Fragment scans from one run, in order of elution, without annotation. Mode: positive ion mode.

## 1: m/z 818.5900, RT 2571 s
  184.189 [132]
  457.439 [29]
  458.504 [34]
  481.404 [156]
  482.511 [156]
  563.692 [25]
  633.836 [89]
  676.722 [35]
  704.780 [32]
  759.859 [20]
  782.787 [46]
  784.860 [338]
  800.785 [999]
  801.758 [50]

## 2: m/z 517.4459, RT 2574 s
  251.313 [21]
  405.458 [999]
  406.085 [110]
  445.662 [47]
  461.479 [25]
  499.662 [38]

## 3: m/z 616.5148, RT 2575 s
  142.166 [142]
  314.225 [105]
  419.337 [142]
  420.459 [172]
  458.667 [124]
  475.464 [324]
  476.545 [608]
  500.590 [175]
  502.677 [138]
  503.588 [216]
  504.549 [261]
  514.771 [150]
  529.785 [157]
  553.725 [103]
  556.736 [103]
  557.767 [140]
  558.714 [995]
  559.637 [295]
  560.562 [270]
  570.802 [111]
  571.616 [184]
  572.720 [117]
  580.770 [156]
  597.768 [250]
  598.693 [999]
  599.655 [670]
  607.501 [124]
  608.358 [147]

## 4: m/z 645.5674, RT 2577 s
  475.454 [40]
  531.676 [25]
  533.605 [57]
  558.669 [999]
  559.711 [64]
  572.727 [25]
  585.638 [32]
  587.626 [132]
  588.916 [28]
  600.671 [47]
  609.722 [34]
  627.738 [294]
  628.664 [189]

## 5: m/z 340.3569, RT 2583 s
  102.098 [388]
  125.036 [406]
  137.112 [665]
  151.178 [578]
  224.245 [532]
  225.171 [353]
  243.037 [378]
  285.289 [491]
  294.357 [489]
  312.383 [640]
  325.068 [999]

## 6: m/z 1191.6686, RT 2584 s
  158.996 [26]
  170.996 [60]
  201.007 [23]
  261.028 [999]
  279.039 [325]
  321.049 [134]
  380.247 [145]
  392.248 [38]
  394.262 [41]
  434.258 [23]
  440.267 [25]
  452.269 [20]
  542.299 [545]
  900.579 [452]
  1147.685 [33]
  1191.670 [59]

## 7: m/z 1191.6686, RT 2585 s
  542.422 [266]
  662.571 [33]
  780.755 [83]
  882.791 [44]
  900.829 [999]
  901.773 [24]
  1173.964 [147]

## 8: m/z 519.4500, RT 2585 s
  251.197 [14]
  252.201 [11]
  363.323 [27]
  364.326 [73]
  365.329 [31]
  405.320 [22]
  406.324 [103]
  407.328 [59]
  446.404 [15]
  447.405 [12]
  503.426 [35]
  504.429 [31]
  519.452 [999]

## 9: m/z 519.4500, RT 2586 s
  252.267 [26]
  406.501 [999]
  407.465 [289]
  447.549 [41]
  502.699 [21]
  503.593 [362]
  504.596 [112]

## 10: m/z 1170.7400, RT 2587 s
  511.161 [156]
  629.702 [542]
  640.641 [314]
  661.686 [176]
  674.221 [218]
  696.760 [266]
  705.300 [247]
  749.362 [237]
  752.713 [364]
  763.693 [258]
  764.865 [165]
  805.763 [226]
  816.687 [166]
  855.281 [175]
  857.705 [412]
  880.252 [999]
  885.819 [323]
  918.121 [201]
  942.998 [234]
  971.979 [513]
  980.246 [365]
  983.222 [743]
  1059.228 [290]
  1083.843 [370]
  1111.204 [220]
  1126.768 [274]
  1135.473 [161]
  1153.393 [671]

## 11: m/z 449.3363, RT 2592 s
  123.166 [467]
  125.143 [198]
  193.160 [284]
  291.295 [220]
  367.116 [146]
  375.667 [299]
  376.459 [136]
  392.469 [343]
  406.477 [142]
  414.652 [146]
  421.411 [421]
  430.706 [999]
  433.282 [199]

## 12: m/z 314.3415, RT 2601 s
  57.081 [999]
  58.925 [306]
  109.001 [331]
  169.812 [138]
  188.781 [661]
  200.841 [348]
  269.144 [626]
  274.704 [883]

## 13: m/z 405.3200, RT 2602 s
  135.132 [34]
  138.166 [21]
  251.292 [999]
  252.009 [53]
  289.337 [47]
  291.365 [54]
  332.366 [34]
  333.400 [290]
  390.380 [270]

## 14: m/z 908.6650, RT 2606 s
  255.312 [999]
  256.017 [92]
  487.459 [28]
  515.529 [43]
  559.598 [24]
  890.424 [21]
  891.805 [228]

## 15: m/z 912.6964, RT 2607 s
  227.260 [671]
  227.977 [110]
  255.314 [999]
  255.997 [100]
  271.298 [27]
  299.354 [35]
  387.441 [47]
  827.755 [39]
  895.001 [22]
  895.901 [78]

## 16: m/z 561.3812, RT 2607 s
  337.311 [41]
  339.398 [93]
  389.467 [48]
  403.446 [44]
  421.159 [42]
  449.526 [152]
  450.370 [38]
  476.734 [49]
  485.572 [43]
  489.769 [40]
  500.850 [45]
  501.533 [94]
  502.668 [41]
  503.590 [141]
  504.683 [151]
  505.478 [150]
  506.227 [38]
  515.592 [80]
  516.683 [114]
  517.749 [122]
  518.672 [69]
  519.616 [62]
  525.727 [101]
  529.748 [38]
  531.843 [59]
  542.753 [389]
  543.636 [999]
  544.461 [181]

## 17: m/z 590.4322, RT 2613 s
  405.721 [30]
  450.535 [30]
  469.713 [30]
  477.759 [62]
  478.770 [45]
  503.429 [167]
  505.671 [66]
  513.570 [31]
  527.672 [71]
  529.777 [73]
  530.682 [73]
  531.665 [102]
  532.646 [86]
  533.474 [38]
  534.516 [218]
  535.316 [40]
  545.619 [35]
  546.673 [45]
  547.660 [33]
  548.742 [31]
  554.018 [33]
  554.785 [82]
  555.573 [42]
  558.481 [63]
  560.712 [50]
  571.823 [263]
  572.699 [641]
  573.583 [999]

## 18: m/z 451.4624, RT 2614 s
  95.124 [58]
  99.112 [970]
  111.151 [50]
  112.065 [50]
  123.096 [356]
  138.139 [31]
  139.180 [42]
  140.133 [999]
  140.981 [51]
  155.168 [834]
  157.191 [97]
  165.184 [67]
  169.166 [63]
  179.206 [44]
  193.245 [46]
  255.317 [37]
  325.096 [49]
  379.360 [33]
  381.283 [34]
  395.384 [419]
  409.495 [30]
  415.497 [182]
  422.862 [38]
  432.531 [101]

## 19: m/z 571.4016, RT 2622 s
  267.315 [104]
  299.331 [131]
  371.421 [134]
  436.664 [46]
  440.531 [103]
  453.365 [47]
  468.735 [51]
  482.666 [57]
  484.005 [44]
  486.576 [39]
  496.525 [49]
  497.609 [61]
  508.677 [50]
  510.569 [43]
  511.545 [78]
  515.499 [243]
  524.903 [47]
  525.690 [53]
  526.590 [69]
  527.667 [138]
  528.524 [68]
  535.655 [45]
  536.745 [62]
  539.609 [52]
  552.664 [506]
  553.608 [999]
  554.579 [194]
  563.205 [143]

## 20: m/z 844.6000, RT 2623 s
  95.085 [57]
  111.994 [32]
  131.078 [34]
  146.982 [36]
  167.979 [30]
  184.073 [999]
  185.076 [46]
  199.168 [74]
  219.174 [85]
  223.023 [29]
  227.200 [209]
  228.204 [44]
  236.813 [36]
  264.272 [45]
  283.019 [595]
  284.023 [68]
  302.962 [52]
  391.252 [31]
  421.048 [29]
  458.146 [29]
  458.502 [32]
  479.224 [31]
  502.996 [35]
  533.695 [30]
  562.486 [127]
  610.046 [32]
  659.592 [38]
  682.027 [36]

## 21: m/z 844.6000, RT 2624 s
  184.129 [69]
  227.256 [40]
  283.162 [102]
  484.522 [32]
  515.448 [36]
  562.443 [79]
  584.699 [74]
  659.782 [997]
  660.687 [34]
  689.950 [31]
  690.654 [89]
  698.526 [46]
  703.796 [30]
  704.752 [29]
  716.588 [40]
  724.672 [90]
  730.723 [125]
  732.934 [43]
  742.629 [42]
  757.567 [32]
  759.797 [37]
  784.839 [61]
  785.740 [37]
  786.858 [41]
  808.862 [97]
  810.852 [401]
  826.823 [999]
  827.634 [56]

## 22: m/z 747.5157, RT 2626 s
  184.073 [999]
  185.076 [134]
  463.218 [33]
  465.230 [20]
  564.459 [26]

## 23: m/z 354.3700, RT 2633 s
  103.123 [999]
  111.129 [30]
  175.116 [604]
  175.809 [65]
  267.168 [23]
  294.208 [37]
  312.378 [35]
  323.242 [28]
  335.246 [25]
  337.357 [388]
  338.006 [20]

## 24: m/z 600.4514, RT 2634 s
  312.365 [79]
  360.384 [187]
  412.712 [92]
  415.490 [105]
  440.689 [78]
  468.661 [88]
  470.499 [85]
  484.665 [62]
  487.539 [161]
  502.686 [322]
  512.497 [75]
  513.581 [480]
  515.669 [148]
  525.781 [75]
  526.680 [76]
  539.568 [73]
  540.622 [99]
  542.648 [77]
  543.624 [288]
  544.615 [317]
  554.876 [86]
  556.750 [72]
  557.641 [171]
  558.539 [158]
  564.743 [120]
  581.749 [415]
  582.721 [999]
  583.570 [395]

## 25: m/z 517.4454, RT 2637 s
  405.456 [999]
  406.084 [72]
  445.679 [63]
  460.499 [25]
  461.467 [74]
  500.566 [21]
  502.600 [136]

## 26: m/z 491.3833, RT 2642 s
  109.061 [236]
  123.084 [285]
  149.132 [176]
  191.219 [152]
  235.275 [199]
  341.092 [165]
  405.771 [294]
  407.345 [254]
  432.658 [268]
  435.291 [999]
  436.257 [136]
  446.720 [288]
  447.542 [258]
  449.696 [184]
  459.650 [296]
  463.465 [718]
  472.557 [905]
  474.507 [601]

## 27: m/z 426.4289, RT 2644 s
  95.086 [21]
  97.101 [28]
  101.060 [23]
  109.101 [25]
  111.117 [21]
  114.091 [29]
  123.117 [21]
  142.086 [49]
  143.089 [24]
  173.096 [23]
  175.075 [25]
  187.075 [40]
  187.112 [26]
  201.127 [21]
  203.106 [48]
  204.110 [30]
  215.106 [999]
  216.110 [451]
  229.123 [37]
  326.377 [102]
  366.375 [33]
  396.418 [26]
  398.346 [21]
  408.456 [764]
  426.435 [267]

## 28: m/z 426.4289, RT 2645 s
  111.118 [46]
  142.162 [67]
  201.241 [36]
  215.143 [965]
  216.185 [592]
  217.205 [155]
  227.244 [45]
  267.316 [95]
  268.296 [64]
  299.347 [41]
  300.335 [44]
  313.374 [65]
  356.381 [63]
  366.404 [401]
  367.428 [51]
  370.392 [400]
  381.456 [219]
  383.466 [50]
  398.457 [304]
  399.154 [35]
  409.460 [999]
  410.303 [44]
  417.824 [51]

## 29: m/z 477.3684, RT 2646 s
  155.201 [66]
  177.089 [62]
  209.240 [65]
  247.284 [59]
  295.368 [59]
  335.128 [170]
  337.379 [94]
  346.264 [141]
  363.395 [102]
  365.315 [65]
  393.437 [139]
  418.498 [144]
  421.405 [999]
  422.159 [72]
  431.480 [315]
  432.669 [66]
  449.531 [99]
  460.541 [747]

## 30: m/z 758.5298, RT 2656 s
  184.158 [416]
  281.114 [139]
  341.142 [23]
  415.291 [20]
  429.233 [60]
  492.502 [22]
  493.667 [31]
  503.241 [123]
  573.683 [999]
  616.839 [23]
  617.756 [389]
  644.717 [23]
  646.822 [48]
  698.820 [30]
  699.723 [82]
  724.849 [31]
  740.111 [30]
  740.827 [185]
  741.709 [34]

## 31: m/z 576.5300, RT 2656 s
  95.086 [11]
  109.101 [8]
  121.101 [8]
  123.116 [7]
  135.117 [7]
  156.138 [10]
  197.151 [36]
  309.276 [66]
  335.291 [7]
  352.282 [143]
  421.401 [92]
  447.416 [9]
  464.406 [329]
  576.532 [999]

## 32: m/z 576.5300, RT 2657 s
  464.569 [999]
  518.651 [27]
  557.714 [44]
  558.706 [99]
  559.653 [26]

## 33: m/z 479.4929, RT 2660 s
  140.167 [999]
  423.430 [96]
  433.706 [43]
  434.517 [194]
  443.687 [21]

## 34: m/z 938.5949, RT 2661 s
  418.222 [42]
  554.552 [42]
  652.571 [51]
  657.725 [47]
  675.954 [67]
  696.889 [43]
  704.597 [45]
  732.783 [70]
  753.900 [57]
  763.652 [50]
  784.921 [45]
  792.992 [73]
  799.996 [58]
  824.514 [89]
  826.906 [59]
  827.834 [50]
  837.827 [41]
  851.942 [113]
  853.839 [999]
  854.665 [74]
  860.010 [56]
  862.752 [44]
  880.981 [66]
  902.725 [57]
  903.874 [46]
  909.248 [43]
  920.940 [368]
  921.962 [50]

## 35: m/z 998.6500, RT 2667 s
  492.711 [242]
  493.712 [128]
  499.666 [57]
  531.702 [52]
  581.661 [69]
  629.656 [67]
  642.716 [42]
  656.807 [50]
  665.621 [44]
  756.741 [62]
  794.939 [45]
  818.125 [52]
  834.812 [48]
  836.541 [72]
  878.799 [109]
  879.640 [73]
  884.817 [45]
  885.939 [99]
  886.950 [101]
  913.052 [48]
  913.798 [84]
  934.729 [45]
  938.704 [67]
  940.667 [57]
  968.585 [84]
  979.007 [46]
  980.946 [999]
  981.878 [68]

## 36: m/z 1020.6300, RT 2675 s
  856.574 [32]
  857.580 [184]
  858.581 [97]
  1019.076 [7]
  1020.635 [999]

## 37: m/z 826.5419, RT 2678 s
  184.098 [999]
  184.997 [61]
  512.579 [32]
  522.674 [35]
  544.499 [28]
  560.357 [29]
  562.609 [30]
  641.691 [164]
  643.580 [25]
  685.880 [26]
  713.603 [36]
  714.828 [50]
  739.726 [64]
  740.583 [24]
  741.792 [41]
  749.668 [26]
  750.795 [28]
  752.711 [25]
  763.974 [29]
  766.972 [34]
  767.997 [38]
  788.264 [28]
  791.256 [21]
  793.081 [59]
  793.975 [20]
  808.810 [870]
  809.806 [85]

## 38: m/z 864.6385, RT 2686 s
  227.256 [804]
  255.243 [999]
  255.857 [95]
  487.423 [52]
  515.478 [47]
  722.621 [28]
  805.625 [48]
  846.943 [53]
  847.816 [276]

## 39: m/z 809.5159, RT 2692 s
  133.085 [26]
  146.982 [107]
  184.073 [999]
  185.077 [124]
  248.135 [23]
  255.232 [92]
  283.263 [88]
  284.267 [31]
  311.292 [30]
  541.421 [49]
  626.525 [51]
  665.421 [38]
  677.885 [21]
  707.903 [21]

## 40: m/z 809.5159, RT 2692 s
  184.084 [397]
  185.209 [63]
  255.317 [339]
  445.390 [74]
  453.344 [109]
  457.325 [74]
  471.347 [80]
  481.508 [73]
  483.445 [117]
  496.708 [66]
  501.540 [106]
  624.041 [102]
  624.871 [287]
  626.790 [127]
  668.693 [303]
  724.716 [999]
  735.792 [78]
  747.158 [76]
  749.945 [187]
  750.845 [775]
  751.739 [133]
  779.105 [123]
  790.915 [76]
  791.839 [933]
  792.774 [216]
  798.082 [108]
  800.874 [402]
  801.497 [173]

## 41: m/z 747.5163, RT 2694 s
  125.000 [30]
  184.073 [999]
  185.077 [125]
  463.217 [27]
  563.466 [48]
  564.468 [232]

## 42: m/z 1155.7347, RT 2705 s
  459.205 [135]
  487.802 [119]
  528.106 [255]
  555.693 [179]
  564.230 [181]
  589.227 [123]
  619.185 [164]
  687.712 [104]
  698.785 [141]
  761.669 [129]
  769.797 [210]
  834.591 [194]
  853.967 [147]
  864.237 [521]
  869.759 [369]
  897.766 [114]
  908.504 [156]
  941.683 [121]
  1005.145 [371]
  1017.214 [261]
  1026.026 [366]
  1035.650 [189]
  1036.716 [174]
  1043.526 [529]
  1044.183 [145]
  1054.993 [320]
  1096.244 [514]
  1137.892 [999]

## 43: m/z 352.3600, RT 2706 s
  123.143 [999]
  208.170 [326]
  213.024 [700]
  226.241 [432]
  235.819 [281]
  255.316 [346]
  266.708 [508]
  293.689 [388]
  317.791 [416]

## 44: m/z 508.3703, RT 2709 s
  183.177 [109]
  184.180 [68]
  226.221 [29]
  256.274 [35]
  308.833 [33]
  315.068 [999]
  330.308 [24]
  406.478 [41]
  407.483 [36]
  434.268 [52]
  444.707 [31]
  449.671 [39]
  451.543 [112]
  452.552 [184]
  461.781 [39]
  462.555 [169]
  464.496 [37]
  472.563 [154]
  473.704 [61]
  475.728 [31]
  476.553 [45]
  478.581 [67]
  480.661 [54]
  481.864 [27]
  493.723 [85]

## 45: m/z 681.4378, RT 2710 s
  96.883 [22]
  116.107 [25]
  121.102 [32]
  134.982 [172]
  183.213 [23]
  184.073 [999]
  185.077 [93]
  190.789 [23]
  194.178 [23]
  203.046 [23]
  212.199 [25]
  220.986 [21]
  227.200 [78]
  228.207 [31]
  266.298 [22]
  274.993 [27]
  340.318 [78]
  341.325 [60]
  392.686 [23]
  397.984 [25]
  414.431 [24]
  420.045 [23]
  423.323 [35]
  547.474 [89]
  569.452 [129]
  632.360 [21]
  660.930 [26]

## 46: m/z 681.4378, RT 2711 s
  184.163 [420]
  228.252 [46]
  424.516 [176]
  425.456 [88]
  543.642 [39]
  547.616 [59]
  569.619 [999]
  593.689 [40]
  599.820 [46]
  600.814 [52]
  605.703 [86]
  607.667 [58]
  617.841 [87]
  618.826 [83]
  620.583 [41]
  621.765 [82]
  622.844 [76]
  623.810 [170]
  624.703 [67]
  625.652 [252]
  635.781 [134]
  636.750 [110]
  637.807 [42]
  645.769 [66]
  662.801 [252]
  663.730 [509]
  664.791 [104]
  672.978 [40]

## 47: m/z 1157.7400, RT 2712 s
  255.289 [999]
  256.204 [364]
  283.334 [139]
  284.323 [44]
  299.292 [45]
  375.362 [21]
  387.435 [41]
  388.289 [35]
  476.519 [22]
  515.600 [22]
  516.237 [23]
  559.626 [60]
  560.541 [28]
  573.482 [22]
  587.061 [21]
  874.874 [23]
  885.934 [36]
  1025.763 [21]
  1063.872 [40]
  1097.832 [24]
  1140.256 [72]
  1141.141 [215]

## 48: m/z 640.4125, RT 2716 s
  379.432 [42]
  452.537 [48]
  517.671 [50]
  523.709 [47]
  538.661 [63]
  541.930 [40]
  542.678 [73]
  550.755 [126]
  551.666 [45]
  559.744 [76]
  564.765 [46]
  567.522 [42]
  568.816 [163]
  577.672 [137]
  578.877 [42]
  580.757 [100]
  582.724 [225]
  584.046 [152]
  584.761 [195]
  588.706 [55]
  594.781 [45]
  595.998 [97]
  596.916 [85]
  604.884 [51]
  605.736 [82]
  621.824 [101]
  622.771 [999]
  623.646 [578]

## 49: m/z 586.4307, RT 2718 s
  166.178 [28]
  248.248 [77]
  274.293 [35]
  319.182 [26]
  320.201 [999]
  321.004 [27]
  323.209 [34]
  395.689 [28]
  445.453 [167]
  446.651 [27]
  459.675 [27]
  460.486 [26]
  473.749 [39]
  505.701 [26]
  512.716 [29]
  514.705 [133]
  523.652 [40]
  526.698 [33]
  528.463 [83]
  529.430 [25]
  530.498 [164]
  531.451 [38]
  541.346 [88]
  550.807 [92]
  554.717 [36]
  567.789 [162]
  568.630 [548]
  569.610 [268]

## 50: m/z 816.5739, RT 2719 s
  184.123 [96]
  313.348 [67]
  361.386 [33]
  492.543 [26]
  550.680 [62]
  630.697 [50]
  631.747 [522]
  634.603 [72]
  657.750 [21]
  660.763 [24]
  675.696 [40]
  703.814 [32]
  704.759 [95]
  758.821 [40]
  780.745 [183]
  782.788 [442]
  798.749 [999]
  799.761 [89]

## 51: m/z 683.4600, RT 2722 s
  283.337 [90]
  371.395 [102]
  494.465 [89]
  541.700 [114]
  551.730 [105]
  552.820 [215]
  567.711 [90]
  569.677 [143]
  570.651 [540]
  571.694 [491]
  581.683 [103]
  602.797 [107]
  607.700 [140]
  609.800 [103]
  620.768 [83]
  622.886 [120]
  623.764 [242]
  624.627 [385]
  625.708 [343]
  626.632 [157]
  627.666 [253]
  637.705 [106]
  638.776 [170]
  639.768 [160]
  653.698 [98]
  664.757 [449]
  665.716 [999]
  666.638 [261]

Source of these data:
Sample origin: Homo sapiens
MS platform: LTQ Orbitrap Velos
Method: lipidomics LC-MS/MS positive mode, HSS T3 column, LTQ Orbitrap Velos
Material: primary human airway epithelial cells
Treatment: icMERS-CoV infection
Time: 0 h
Dataset: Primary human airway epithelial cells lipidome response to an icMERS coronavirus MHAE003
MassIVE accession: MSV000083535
